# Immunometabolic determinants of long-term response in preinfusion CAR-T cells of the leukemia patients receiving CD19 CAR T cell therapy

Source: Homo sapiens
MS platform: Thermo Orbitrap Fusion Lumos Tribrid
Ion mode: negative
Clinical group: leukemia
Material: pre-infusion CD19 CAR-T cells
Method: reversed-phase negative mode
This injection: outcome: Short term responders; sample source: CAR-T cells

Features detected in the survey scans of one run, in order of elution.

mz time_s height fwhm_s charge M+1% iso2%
189.9320 2 3.1e5 6 - - -
224.9090 2 2.9e5 2 - - -
362.8759 2 2.6e5 3 1 22 -
163.9291 2 2.3e5 2 - - -
499.7816 2 2.2e5 2 - - -
145.9420 2 1.9e5 6 - - -
571.7104 2 1.8e5 2 - - -
279.8614 2 1.4e5 3 - - -
324.8465 2 1.4e5 2 - - -
425.7794 2 1.0e5 2 - - -
218.8687 2 1.0e5 3 - - -
351.8540 2 9.3e4 2 - - -
306.8593 2 8.7e4 2 - - -
148.9190 2 7.8e4 10 - - -
194.9248 2 7.2e4 15 - - -
355.8499 2 7.0e4 2 - - -
325.8335 2 6.6e4 8 - - -
332.8636 2 6.5e4 4 - - -
217.8611 2 6.3e4 3 - - -
316.8704 2 5.9e4 3 - - -
475.7806 2 5.7e4 6 - - -
229.9378 2 5.2e4 6 - - -
340.8551 3 3.3e5 6 1 7 18
486.7866 3 3.2e5 3 1 18 27
386.8418 3 3.1e5 5 - - -
772.5803 3 2.8e5 3 - - -
305.8620 3 2.8e5 6 - - -
280.8692 3 2.7e5 5 - - -
191.9241 3 2.6e5 5 - - -
622.7076 3 2.5e5 6 1 26 32
667.6538 3 2.5e5 3 - - -
486.7664 3 2.4e5 3 - - -
202.0994 3 2.3e5 3 - - -
292.8693 3 2.1e5 3 - - -
674.6557 3 2.0e5 3 - - -
699.6511 3 2.0e5 3 - - -
179.9366 3 1.9e5 6 - - -
671.6511 3 1.9e5 3 - - -
567.7277 3 1.8e5 3 - - -
472.7611 3 1.8e5 6 - - -
544.6915 3 1.7e5 3 - - -
298.8354 3 1.5e5 6 - - -
202.4726 3 1.5e5 5 - - -
201.6834 3 1.4e5 3 - - -
240.9110 3 1.4e5 2 - - -
451.7918 3 1.4e5 3 1 48 -
704.6482 3 1.3e5 3 - - -
115.0402 3 1.2e5 10 - - -
147.9392 3 1.2e5 6 - - -
264.8743 3 1.1e5 5 - - -
304.8568 3 1.1e5 6 - - -
331.8643 3 1.1e5 3 - - -
263.8663 3 1.0e5 18 - - -
201.3523 3 1.0e5 4 - - -
196.8952 3 9.9e4 6 - - -
202.8092 3 9.9e4 4 - - -
551.7260 3 9.8e4 3 - - -
570.7149 3 9.7e4 3 - - -
103.9203 3 9.7e4 6 - - -
191.9289 3 9.5e4 6 - - -
768.6381 3 9.4e4 5 1 37 63
434.8057 3 8.9e4 3 - - -
628.7210 3 8.8e4 2 - - -
398.7604 3 8.7e4 6 - - -
105.9360 3 8.6e4 6 - - -
630.7212 3 8.6e4 2 - - -
474.7601 3 8.3e4 3 - - -
474.7815 3 8.1e4 6 - - -
660.7109 3 8.0e4 5 - - -
278.8536 3 7.9e4 4 - - -
546.6899 3 7.8e4 6 - - -
106.9438 3 7.7e4 6 - - -
586.6917 3 7.6e4 3 - - -
620.7119 3 7.6e4 5 1 49 -
419.8023 3 7.3e4 2 - - -
412.7854 3 7.2e4 3 - - -
114.0198 3 7.0e4 10 - - -
129.0559 3 7.0e4 52 - - -
185.9337 3 6.8e4 5 - - -
342.8250 3 6.8e4 5 - - -
424.7842 3 6.8e4 3 - - -
294.8698 3 6.7e4 3 - - -
201.0718 3 6.1e4 3 - - -
202.1199 3 6.0e4 3 - - -
338.8404 3 5.8e4 3 - - -
312.8601 3 5.8e4 3 - - -
537.7176 3 5.2e4 3 - - -
484.7713 3 5.2e4 2 - - -
100.9535 3 5.1e4 6 - - -
252.8295 3 5.1e4 3 - - -
303.8618 3 4.9e4 3 - - -
376.8517 3 4.7e4 6 - - -
300.8323 3 4.6e4 7 - - -
143.0716 3 4.6e4 29 - - -
232.9028 3 3.0e5 4 - - -
231.8950 3 1.3e5 4 - - -
202.1025 3 1.0e5 7 - - -
466.8151 3 1.0e5 5 - - -
259.8623 3 8.3e4 3 - - -
615.7123 3 7.1e4 5 - - -
143.9154 3 5.2e4 5 - - -
160.9182 4 2.1e5 4 - - -
112.9857 4 1.7e5 3 - - -
376.8176 4 1.2e5 4 - - -
322.8985 4 1.2e5 4 - - -
141.0307 4 9.3e4 29 - - -
332.8280 4 9.2e4 4 - - -
185.9138 4 5.1e4 5 - - -
115.0151 5 5.4e4 52 - - -
156.0304 5 4.7e4 49 - - -
117.0558 5 4.7e4 50 - - -
139.0151 5 4.7e4 51 - - -
127.0151 5 1.9e5 55 - - -
121.0297 5 1.4e5 55 - - -
135.0451 5 8.8e4 13 - - -
152.0355 5 7.0e4 47 - - -
137.0246 5 6.6e4 52 - - -
149.0246 5 6.6e4 48 - - -
112.0154 5 6.0e4 50 - - -
129.0307 5 4.6e4 28 - - -
113.0245 6 9.1e4 52 - - -
138.0198 6 8.7e4 49 - - -
311.9752 6 5.9e4 12 - - -
166.0511 6 5.7e4 29 - - -
153.0285 6 5.2e4 14 - - -
154.0148 6 5.2e4 47 - - -
136.9100 6 2.9e5 11 - - -
328.8280 6 1.9e5 9 - - -
404.8468 6 1.8e5 8 1 12 -
258.9160 6 1.6e5 12 - - -
182.8970 6 1.5e5 12 - - -
455.7876 6 1.4e5 23 - - -
138.9071 6 8.9e4 11 - - -
324.8351 6 8.4e4 7 - - -
320.8869 6 7.4e4 13 - - -
667.7054 6 6.4e4 9 - - -
472.8341 6 5.9e4 8 - - -
566.7212 6 5.7e4 7 - - -
618.7651 6 4.8e4 7 - - -
126.9052 7 2.5e5 5 - - -
466.7945 7 7.1e4 20 - - -
654.6460 7 5.3e4 7 - - -
159.8871 7 5.2e4 16 - - -
656.7156 8 8.0e4 16 - - -
170.8712 8 5.5e4 19 - - -
362.7843 9 6.8e4 10 - - -
197.8910 9 1.0e5 17 - - -
521.7741 10 1.1e5 19 - - -
297.8275 10 9.7e4 24 - - -
443.7580 10 4.9e4 14 - - -
494.7901 11 7.1e4 19 - - -
117.9288 12 1.9e5 7 - - -
202.0461 14 6.6e4 6 - - -
128.0103 14 6.4e4 52 - - -
201.6812 14 4.7e4 12 - - -
136.8631 15 1.0e5 17 - - -
134.8655 16 3.1e5 15 - - -
290.8539 16 1.0e5 33 - - -
375.8438 16 8.3e4 36 - - -
407.7814 16 6.1e4 33 - - -
469.7813 18 1.3e5 41 - - -
202.0504 20 6.7e4 6 - - -
123.9466 21 2.3e5 8 - - -
348.8595 21 4.8e4 35 - - -
197.9034 23 1.7e5 31 - - -
239.9030 23 1.1e5 41 - - -
121.0446 23 9.4e4 50 - - -
162.0423 23 6.0e4 51 - - -
137.8992 23 5.9e4 30 - - -
159.8940 23 4.5e4 48 - - -
202.0900 24 2.4e5 9 - - -
227.8944 24 1.8e5 31 - - -
161.0458 24 1.6e5 54 1 8 9
117.0194 24 1.4e5 58 - - -
285.9087 24 5.3e4 41 - - -
111.0201 25 1.4e5 31 - - -
209.9267 25 5.7e4 37 - - -
135.0507 27 1.3e5 54 - - -
202.0551 27 1.1e5 3 - - -
500.7847 27 7.8e4 36 - - -
217.8655 28 1.8e5 26 - - -
157.8632 28 6.7e4 23 - - -
135.9021 29 1.7e5 30 - - -
125.8733 29 1.0e5 26 - - -
162.8937 29 6.6e4 49 - - -
160.8929 29 4.5e4 48 - - -
199.9004 29 5.5e4 32 - - -
236.9291 30 9.8e4 39 - - -
224.9213 30 4.7e4 29 - - -
215.8685 32 3.1e5 24 - - -
233.9309 32 1.5e5 41 - - -
252.9163 32 1.3e5 29 - - -
118.9270 32 9.5e4 22 - - -
127.8704 32 6.6e4 24 - - -
242.8875 32 5.9e4 24 - - -
202.0579 34 1.4e5 14 - - -
159.0665 35 6.2e4 49 - - -
111.0201 36 1.3e5 9 - - -
122.0249 36 1.3e5 33 - - -
123.0089 36 6.3e4 50 - - -
198.9375 36 7.2e4 47 - - -
350.8584 36 6.0e4 32 - - -
126.9051 38 2.7e5 7 - - -
420.8412 40 1.2e5 29 1 12 -
309.8567 40 1.2e5 36 - - -
205.8390 40 1.1e5 17 - - -
207.8364 40 1.0e5 20 - - -
202.0993 40 9.6e4 9 - - -
202.0518 40 7.3e4 3 - - -
205.9352 40 5.5e4 40 - - -
378.7786 40 1.0e5 22 1 13 -
261.8510 41 2.6e5 28 - - -
202.0469 41 5.1e4 5 - - -
118.9270 41 1.1e5 17 - - -
114.9342 42 1.6e5 36 - - -
171.9107 42 8.0e4 31 - - -
216.8537 42 8.0e4 26 - - -
126.9051 44 2.9e5 6 - - -
129.9365 45 3.2e5 21 - - -
132.9236 45 2.2e5 17 - - -
100.9337 45 2.2e5 20 - - -
134.8948 45 1.5e5 14 - - -
163.8977 45 9.2e4 14 - - -
119.9077 45 8.7e4 11 - - -
101.9412 45 7.9e4 35 - - -
147.9471 45 4.7e4 21 - - -
136.8918 45 4.5e4 11 - - -
466.8341 45 1.2e5 6 1 25 -
246.8865 45 4.8e4 6 - - -
308.9054 46 4.9e4 6 - - -
386.9396 46 1.9e5 5 1 39 41
389.8867 46 1.8e5 5 1 38 27
402.9167 46 1.4e5 5 1 31 30
418.8903 46 1.0e5 6 1 28 53
405.8641 46 7.5e4 6 1 21 22
434.8665 46 5.5e4 5 - - -
156.9632 47 1.4e5 6 1 13 11
306.9087 47 1.2e5 6 - - -
289.9492 47 1.0e5 6 - - -
421.8372 47 7.0e4 6 - - -
320.8866 47 6.6e4 6 - - -
102.9888 47 5.8e4 7 - - -
503.8669 47 5.4e4 5 1 50 57
184.9036 47 5.0e4 6 - - -
298.8841 47 4.8e4 5 - - -
230.9089 48 1.8e5 6 1 22 -
111.0202 48 1.4e5 17 - - -
290.9487 48 9.9e4 6 - - -
146.9614 48 8.5e4 7 - - -
246.9597 48 5.7e4 6 - - -
175.9688 48 5.3e4 6 - - -
148.9500 48 8.0e4 6 - - -
305.9103 48 6.5e4 6 - - -
206.9720 49 1.7e5 5 - - -
178.9781 49 1.6e5 5 - - -
132.9814 49 8.1e4 7 - - -
457.8743 49 7.3e4 5 - - -
132.9237 49 2.2e5 2 - - -
122.0250 49 1.4e5 26 - - -
343.8939 49 1.4e5 2 - - -
420.8415 49 9.3e4 2 - - -
340.9466 49 8.6e4 2 1 31 -
356.9242 49 6.2e4 2 - - -
329.8389 49 4.9e4 2 - - -
303.9129 49 4.8e4 7 - - -
242.9437 50 1.6e5 3 - - -
310.9313 50 1.2e5 2 - - -
184.9166 50 1.1e5 4 - - -
258.9160 50 9.7e4 3 - - -
488.8291 50 6.4e4 2 - - -
328.9047 50 5.9e4 5 - - -
702.8792 50 3.2e5 3 - - -
200.9672 50 2.8e5 5 - - -
371.9015 50 2.6e5 4 - - -
439.8891 50 2.6e5 5 - - -
446.9050 50 2.4e5 3 - - -
507.8765 50 2.1e5 3 - - -
582.8809 50 2.0e5 3 - - -
770.8668 50 2.0e5 2 - - -
514.8935 50 2.0e5 2 - - -
326.9038 50 1.8e5 6 - - -
378.9188 50 1.8e5 3 - - -
478.8487 50 1.7e5 3 - - -
365.8881 50 1.7e5 4 - - -
650.8688 50 1.6e5 3 - - -
718.8565 50 1.6e5 2 - - -
410.8611 50 1.5e5 5 - - -
342.8734 50 1.5e5 4 - - -
396.8923 50 1.5e5 5 - - -
462.8794 50 1.4e5 5 - - -
575.8643 50 1.3e5 4 - - -
598.8543 50 1.2e5 5 - - -
530.8666 50 1.2e5 5 - - -
643.8517 50 1.2e5 5 - - -
501.8640 50 1.1e5 4 - - -
711.8390 50 1.1e5 3 - - -
786.8437 50 1.1e5 2 - - -
546.8370 50 1.1e5 4 - - -
614.8245 50 1.0e5 3 - - -
906.8416 50 1.0e5 2 - - -
274.8858 50 9.8e4 3 - - -
433.8761 50 9.7e4 3 - - -
110.9702 50 8.0e4 4 - - -
312.9432 50 7.9e4 3 - - -
568.9032 50 7.1e4 4 - - -
464.8793 50 6.8e4 2 - - -
637.8387 50 6.7e4 3 - - -
974.8299 50 6.5e4 3 - - -
802.8160 50 6.1e4 2 - - -
367.9070 50 6.0e4 2 - - -
532.8671 50 5.9e4 3 - - -
818.7879 50 5.5e4 3 - - -
750.8002 50 5.3e4 2 - - -
297.9010 50 5.3e4 2 - - -
668.8422 50 5.2e4 3 - - -
747.8706 51 1.2e5 3 1 53 -
334.9250 51 1.1e5 2 - - -
145.0508 51 1.0e5 54 - - -
713.8773 51 8.9e4 2 - - -
917.8404 51 8.2e4 3 - - -
424.9207 51 8.2e4 2 - - -
244.9298 51 8.0e4 3 - - -
925.8265 51 7.4e4 2 - - -
682.8127 51 6.7e4 3 - - -
959.8200 51 6.4e4 2 - - -
954.7608 51 6.2e4 5 - - -
233.1547 51 5.4e4 35 - - -
721.8659 51 5.2e4 3 - - -
985.8254 51 4.9e4 3 - - -
648.8764 51 4.7e4 2 - - -
290.9353 52 1.4e5 5 - - -
781.8642 52 1.2e5 3 - - -
131.0351 52 1.1e5 54 - - -
815.8591 52 9.9e4 3 - - -
883.8461 52 9.5e4 2 - - -
789.8518 52 8.7e4 2 - - -
755.8574 52 8.0e4 2 - - -
886.7746 52 6.3e4 4 - - -
891.8340 52 6.2e4 2 - - -
831.8333 52 6.1e4 3 - - -
238.9319 52 5.9e4 3 - - -
763.8459 52 5.3e4 3 - - -
580.8648 52 5.3e4 3 - - -
873.8133 52 7.2e4 3 - - -
207.0505 52 7.2e4 46 - - -
208.9837 52 5.7e4 6 - - -
786.3437 52 5.7e4 3 - - -
143.0352 53 5.8e4 50 - - -
126.9052 53 2.9e5 13 - - -
722.8590 53 2.8e5 3 1 64 -
1042.1511 53 2.8e5 3 - - -
790.8462 53 2.5e5 3 1 48 -
1246.1147 53 2.0e5 2 - - -
516.8799 53 2.0e5 4 - - -
926.8220 53 1.9e5 3 - - -
858.8339 53 1.7e5 4 1 60 -
1019.8210 53 1.6e5 4 - - -
1223.4502 53 1.3e5 2 - - -
129.0196 53 1.3e5 98 - - -
1093.1345 53 1.3e5 2 - - -
1359.4264 53 1.2e5 2 - - -
757.8601 53 1.2e5 3 - - -
1234.1049 53 1.1e5 3 - - -
1116.1336 53 1.1e5 3 - - -
312.9177 53 1.0e5 3 - - -
446.8761 53 9.2e4 4 - - -
378.8894 53 7.8e4 4 - - -
994.8108 53 6.4e4 4 - - -
1031.3211 54 3.3e5 3 - - -
842.8296 54 3.2e5 3 1 37 -
1276.7615 54 3.1e5 3 - - -
1065.3143 54 3.0e5 3 2 96 -
971.3200 54 3.0e5 3 2 80 -
801.3508 54 2.9e5 3 2 76 -
1310.7581 54 2.9e5 3 1 29 -
1047.4752 54 2.8e5 3 - - -
1216.7620 54 2.8e5 3 - - -
1160.7882 54 2.7e5 2 - - -
1099.3079 54 2.6e5 3 - - -
657.3883 54 2.6e5 3 - - -
1092.8004 54 2.6e5 2 - - -
1284.7505 54 2.5e5 2 - - -
978.8051 54 2.5e5 3 1 73 -
1115.4632 54 2.5e5 2 - - -
1206.1136 54 2.4e5 2 - - -
1370.7528 54 2.4e5 3 - - -
937.3255 54 2.4e5 3 2 88 -
1344.7494 54 2.3e5 3 - - -
1133.3027 54 2.3e5 3 2 125 -
1183.4511 54 2.3e5 2 - - -
699.3697 54 2.3e5 3 2 64 -
1005.3131 54 2.3e5 2 2 84 -
630.8831 54 2.2e5 3 - - -
1107.2963 54 2.2e5 3 - - -
1070.1377 54 2.2e5 2 - - -
1087.4753 54 2.1e5 3 - - -
1175.2817 54 2.0e5 3 - - -
1269.2782 54 2.0e5 3 - - -
1206.4471 54 2.0e5 3 - - -
1228.7767 54 2.0e5 3 - - -
